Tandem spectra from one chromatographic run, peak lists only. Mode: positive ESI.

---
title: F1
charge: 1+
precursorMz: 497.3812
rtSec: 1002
mz_values: [53.0177, 80.9475, 81.9551, 100.8899, 411.4189, 434.4831, 497.3762]
intensity_values: [23, 27, 27, 28, 32, 28, 100]

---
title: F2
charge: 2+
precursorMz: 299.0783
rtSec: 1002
mz_values: [73.0467, 91.0568, 135.0026, 154.6777, 225.0709, 250.9364, 267.0173, 268.9956, 283.0485, 285.0272, 301.0586]
intensity_values: [2, 2, 2, 1, 1, 1, 2, 4, 11, 18, 100]

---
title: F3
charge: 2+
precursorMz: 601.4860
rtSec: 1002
mz_values: [50.0832, 57.0699, 60.4588, 60.4642, 63.1999, 65.9943, 66.0733, 69.0696, 71.0855, 81.0697, 82.8366, 85.1010, 95.0853, 102.7804, 143.3389, 177.3473, 196.1443, 197.0116, 198.9904, 213.0058, 214.9854, 229.0009, 232.9954, 247.0111, 267.0883, 279.3633, 281.1065, 297.0991, 362.4359, 411.3455, 412.3490, 601.4844, 628.6982]
intensity_values: [9, 19, 9, 9, 9, 8, 9, 9, 10, 25, 9, 13, 24, 10, 11, 9, 10, 23, 11, 33, 47, 100, 16, 24, 13, 11, 11, 14, 13, 15, 13, 40, 10]

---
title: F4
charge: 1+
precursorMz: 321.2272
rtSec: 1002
mz_values: [54.0189, 56.9788, 80.9477, 98.9841, 139.1370, 169.8759, 215.8145, 234.2248, 275.0854]
intensity_values: [47, 47, 96, 100, 60, 54, 63, 67, 65]

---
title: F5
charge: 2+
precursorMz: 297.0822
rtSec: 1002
mz_values: [73.0467, 91.0572, 225.0423, 265.0186, 266.9982, 281.0501, 283.0297, 299.0609]
intensity_values: [2, 3, 2, 2, 4, 9, 18, 100]

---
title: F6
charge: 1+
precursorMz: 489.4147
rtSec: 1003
mz_values: [127.9779, 135.9844, 182.1121, 211.9546, 335.2835, 363.9778, 371.1594]
intensity_values: [89, 87, 95, 85, 87, 91, 100]

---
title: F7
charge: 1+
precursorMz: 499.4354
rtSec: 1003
mz_values: [60.9930, 96.8762, 113.0873, 137.0085, 139.0237, 153.0028, 155.0186, 171.0135, 189.8323, 221.1026, 223.1182, 239.1119, 391.3035, 475.3952]
intensity_values: [2, 2, 2, 3, 2, 16, 18, 100, 2, 2, 6, 14, 8, 8]

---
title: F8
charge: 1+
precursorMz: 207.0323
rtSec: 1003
mz_values: [53.0110, 60.0555, 73.9214, 104.0195, 109.1014, 117.1389, 133.1006, 149.0951, 163.9035, 189.1640, 207.0326]
intensity_values: [32, 100, 32, 28, 33, 29, 41, 39, 36, 35, 68]

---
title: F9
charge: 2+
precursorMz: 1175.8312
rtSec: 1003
mz_values: [212.9414, 214.6922, 225.0420, 226.0445, 250.0558, 268.9767, 277.9464, 285.0089, 286.0093, 299.0610, 342.9950, 355.0701, 356.0699, 359.0261, 360.0282, 371.0982]
intensity_values: [9, 11, 22, 15, 11, 17, 12, 100, 18, 79, 23, 89, 28, 96, 22, 14]

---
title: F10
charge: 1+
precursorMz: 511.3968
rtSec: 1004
mz_values: [89.0587, 103.0542, 126.0277, 176.7907, 210.9318, 412.2993, 458.9059]
intensity_values: [74, 73, 68, 73, 84, 100, 79]

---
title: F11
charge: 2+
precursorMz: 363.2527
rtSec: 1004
mz_values: [50.2872, 57.0700, 57.2841, 60.4570, 65.0905, 67.9977, 71.0856, 71.6102, 76.9016, 78.0403, 78.5747, 99.1165, 107.8242, 127.4196, 130.7715, 149.0231, 167.0343, 211.3179, 217.7931, 224.1121, 281.8649]
intensity_values: [1, 97, 1, 1, 1, 1, 2, 1, 1, 1, 1, 3, 2, 1, 2, 100, 2, 2, 2, 2, 2]

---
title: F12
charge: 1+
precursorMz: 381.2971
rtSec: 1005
mz_values: [61.0513, 89.0349, 91.9911, 96.9272, 198.9426, 210.9569, 356.9948]
intensity_values: [70, 70, 100, 85, 95, 80, 99]

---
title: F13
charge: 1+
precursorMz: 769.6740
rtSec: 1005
mz_values: [79.1037, 89.0599, 91.9909, 190.1055, 197.0114, 198.9903, 213.0062, 214.9853, 229.0011, 247.0111, 341.9594, 354.9495, 355.3107, 769.6686]
intensity_values: [13, 13, 15, 14, 39, 18, 36, 54, 100, 23, 15, 17, 14, 42]

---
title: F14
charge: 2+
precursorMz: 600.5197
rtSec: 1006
mz_values: [57.0700, 57.5591, 70.2058, 71.0855, 81.0702, 85.1009, 95.0854, 109.1016, 121.1163, 132.4266, 144.3557, 153.2576, 155.1425, 174.7054, 190.1517, 190.5206, 383.3143, 411.3452, 497.7259, 575.8480]
intensity_values: [32, 11, 12, 54, 21, 35, 43, 18, 13, 13, 16, 13, 42, 14, 15, 16, 48, 100, 16, 16]

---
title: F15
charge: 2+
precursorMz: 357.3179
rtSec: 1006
mz_values: [56.4614, 61.0105, 64.8443, 75.0259, 77.0052, 78.0326, 79.0205, 93.0361, 95.0157, 105.0365, 105.0721, 113.0259, 117.0727, 121.1015, 123.0409, 131.0881, 197.0775, 209.0785]
intensity_values: [2, 6, 2, 3, 17, 2, 6, 4, 100, 6, 2, 3, 5, 2, 3, 4, 3, 5]

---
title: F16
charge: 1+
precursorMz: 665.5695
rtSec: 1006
mz_values: [55.0208, 85.0193, 100.1118, 137.0250, 207.8894, 213.8573, 364.3570, 366.3738, 381.3821, 383.3976, 521.2734, 647.6408, 665.5643]
intensity_values: [20, 21, 86, 24, 27, 25, 28, 34, 99, 100, 25, 67, 43]

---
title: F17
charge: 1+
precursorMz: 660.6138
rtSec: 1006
mz_values: [57.0658, 60.0656, 88.8947, 153.0031, 155.0073, 155.0185, 171.0136, 264.2676, 312.2724, 391.3047, 407.2959, 528.5990, 559.9743, 579.7249, 587.6916, 643.5845]
intensity_values: [3, 3, 3, 17, 3, 20, 100, 14, 3, 35, 4, 3, 3, 3, 3, 21]

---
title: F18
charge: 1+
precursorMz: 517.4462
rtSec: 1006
mz_values: [50.9185, 137.0561, 181.7797, 356.2200, 380.1012, 475.2814, 484.9724]
intensity_values: [61, 100, 78, 92, 76, 76, 83]

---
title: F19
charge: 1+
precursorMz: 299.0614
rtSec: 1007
mz_values: [57.0699, 62.9818, 73.0468, 80.9475, 91.0572, 91.9904, 123.0412, 135.0026, 139.0730, 227.0403, 267.0183, 268.9941, 283.0494, 284.0298, 285.0269, 299.0633]
intensity_values: [4, 6, 8, 5, 13, 7, 5, 8, 6, 9, 6, 10, 42, 6, 100, 22]

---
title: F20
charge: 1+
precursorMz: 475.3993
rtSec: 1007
mz_values: [64.9771, 81.8866, 91.9056, 91.9887, 123.0417, 171.0136, 204.2272, 214.9207, 357.1476]
intensity_values: [24, 26, 29, 21, 33, 100, 30, 30, 34]

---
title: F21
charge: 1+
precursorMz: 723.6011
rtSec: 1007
mz_values: [63.9547, 66.9447, 244.8799, 310.3694, 483.4386, 485.2519, 622.6708, 624.2841, 723.5980]
intensity_values: [6, 8, 10, 9, 11, 9, 9, 9, 100]

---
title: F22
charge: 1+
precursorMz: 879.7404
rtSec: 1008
mz_values: [85.9399, 181.8756, 184.0726, 277.3253, 355.0917, 368.9652, 447.6515, 472.8536, 581.0471, 697.7302]
intensity_values: [16, 20, 100, 19, 22, 20, 20, 19, 20, 29]

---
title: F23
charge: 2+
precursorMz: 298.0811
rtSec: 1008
mz_values: [73.0466, 91.0570, 226.0423, 266.0192, 267.9994, 282.0506, 283.0287, 284.0302, 300.0614]
intensity_values: [2, 3, 2, 1, 3, 11, 2, 17, 100]

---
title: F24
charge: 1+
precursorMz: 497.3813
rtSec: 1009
mz_values: [76.9273, 120.8435, 132.8992, 497.3813]
intensity_values: [41, 45, 48, 100]

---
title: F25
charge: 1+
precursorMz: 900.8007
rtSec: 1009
mz_values: [74.9518, 81.0699, 91.9978, 95.0851, 184.0729, 272.3404, 305.7448, 408.6656, 460.4967]
intensity_values: [42, 47, 48, 86, 100, 52, 50, 44, 49]

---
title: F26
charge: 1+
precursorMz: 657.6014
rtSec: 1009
mz_values: [52.9401, 105.0697, 116.9454, 120.8372, 127.1240, 358.3089, 370.8621, 384.3212, 401.3541, 416.9531, 542.6456]
intensity_values: [19, 81, 25, 24, 23, 100, 24, 68, 29, 25, 26]

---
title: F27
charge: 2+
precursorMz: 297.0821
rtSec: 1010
mz_values: [73.0467, 91.0572, 225.0423, 265.0189, 266.9984, 281.0501, 283.0296, 299.0608]
intensity_values: [2, 3, 2, 1, 4, 9, 18, 100]

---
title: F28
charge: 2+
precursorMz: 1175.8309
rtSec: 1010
mz_values: [167.0548, 223.0638, 225.0421, 227.0205, 239.0950, 266.9967, 268.9775, 273.7397, 285.0092, 286.0099, 287.0071, 299.0608, 300.0613, 301.0589, 344.9750, 355.0694, 356.0691, 357.0674, 359.0272, 360.0281, 361.0267, 371.0998, 429.0851, 430.0894, 474.2724, 573.9942, 899.6969, 1088.4277, 1196.7769, 1540.1993, 1934.5670]
intensity_values: [19, 18, 31, 9, 12, 6, 16, 7, 89, 27, 10, 96, 19, 9, 9, 100, 28, 23, 94, 19, 17, 13, 11, 11, 7, 8, 9, 11, 9, 10, 10]

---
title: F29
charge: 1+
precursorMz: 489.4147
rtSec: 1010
mz_values: [58.6027, 72.6224, 81.6503, 84.2668, 116.3673, 136.3411, 165.8122]
intensity_values: [75, 82, 92, 91, 87, 91, 100]

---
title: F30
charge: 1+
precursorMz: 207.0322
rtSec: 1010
mz_values: [57.0335, 60.0555, 91.9970, 109.0650, 207.0321]
intensity_values: [27, 100, 71, 42, 56]

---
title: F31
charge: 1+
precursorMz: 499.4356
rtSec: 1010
mz_values: [137.0083, 153.0030, 155.0188, 171.0136, 221.1015, 223.1174, 223.2713, 228.8230, 239.1127, 242.7958, 391.3048, 475.3979]
intensity_values: [3, 17, 20, 100, 2, 5, 2, 2, 14, 2, 12, 10]

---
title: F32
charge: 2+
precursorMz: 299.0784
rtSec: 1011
mz_values: [62.9819, 73.0467, 91.0573, 95.0859, 168.8536, 227.0387, 268.9958, 281.0596, 283.0475, 285.0266, 301.0586]
intensity_values: [1, 2, 2, 1, 1, 2, 2, 1, 10, 17, 100]

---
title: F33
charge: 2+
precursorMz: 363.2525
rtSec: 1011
mz_values: [53.9412, 54.2217, 57.0700, 65.7009, 67.7539, 77.4956, 79.5374, 86.5246, 88.7925, 89.1331, 90.8249, 99.1166, 101.3238, 102.9294, 117.6259, 128.7198, 132.9860, 149.0230, 149.5201, 155.4119, 212.8116, 215.8253, 236.4926, 333.3405, 357.2471]
intensity_values: [1, 1, 94, 1, 1, 2, 1, 1, 1, 1, 2, 3, 2, 1, 1, 1, 2, 100, 2, 1, 2, 2, 2, 2, 2]

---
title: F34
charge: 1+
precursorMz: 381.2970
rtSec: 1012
mz_values: [57.6300, 59.0618, 65.2502, 68.7120, 89.0806, 101.6698, 215.6641, 244.6336, 286.5475, 381.2931]
intensity_values: [20, 18, 17, 22, 21, 21, 24, 21, 29, 100]

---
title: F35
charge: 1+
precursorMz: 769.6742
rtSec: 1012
mz_values: [57.0792, 59.9550, 67.0897, 91.9985, 106.8461, 110.9102, 197.0113, 198.9901, 213.0065, 214.9859, 229.0008, 230.9801, 232.9962, 247.0115, 267.0871, 355.8337, 549.2639, 607.6192, 769.6682]
intensity_values: [7, 7, 7, 18, 9, 8, 10, 18, 46, 36, 100, 11, 13, 22, 9, 11, 10, 11, 38]

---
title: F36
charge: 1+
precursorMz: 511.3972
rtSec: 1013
mz_values: [55.9639, 198.9778, 312.9175, 353.6653, 363.7339, 511.3958]
intensity_values: [67, 79, 85, 100, 86, 94]

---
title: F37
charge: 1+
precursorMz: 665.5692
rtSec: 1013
mz_values: [100.1118, 116.9448, 272.7904, 283.9688, 341.9957, 364.3583, 381.3828, 383.3968, 647.6376, 665.5654]
intensity_values: [100, 25, 24, 24, 21, 26, 69, 91, 66, 73]

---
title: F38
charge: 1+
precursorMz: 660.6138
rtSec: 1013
mz_values: [86.9907, 137.0087, 153.0030, 153.8036, 155.0187, 171.0136, 176.0333, 391.3040, 643.5837]
intensity_values: [3, 3, 22, 3, 20, 100, 3, 30, 18]

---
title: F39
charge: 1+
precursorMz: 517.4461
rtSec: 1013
mz_values: [80.9479, 123.0430, 140.9274, 225.1947, 426.1591, 478.1439]
intensity_values: [92, 100, 69, 74, 79, 85]

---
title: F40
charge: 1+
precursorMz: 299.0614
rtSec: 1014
mz_values: [62.9818, 73.0465, 91.0571, 91.9907, 93.0537, 135.0028, 267.0206, 268.9960, 283.0493, 285.0274, 299.0611]
intensity_values: [9, 9, 11, 10, 8, 7, 7, 16, 50, 100, 19]

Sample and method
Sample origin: Homo sapiens
Mass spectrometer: Thermo Q Exactive Orbitrap
Method: reversed phase C18, positive mode
Genotype: wild type
Strain: A549
Material: lung cancer cells
Time: 24 hours
Run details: treatment: 10pc FBS and [U-13C6] glucose
Project: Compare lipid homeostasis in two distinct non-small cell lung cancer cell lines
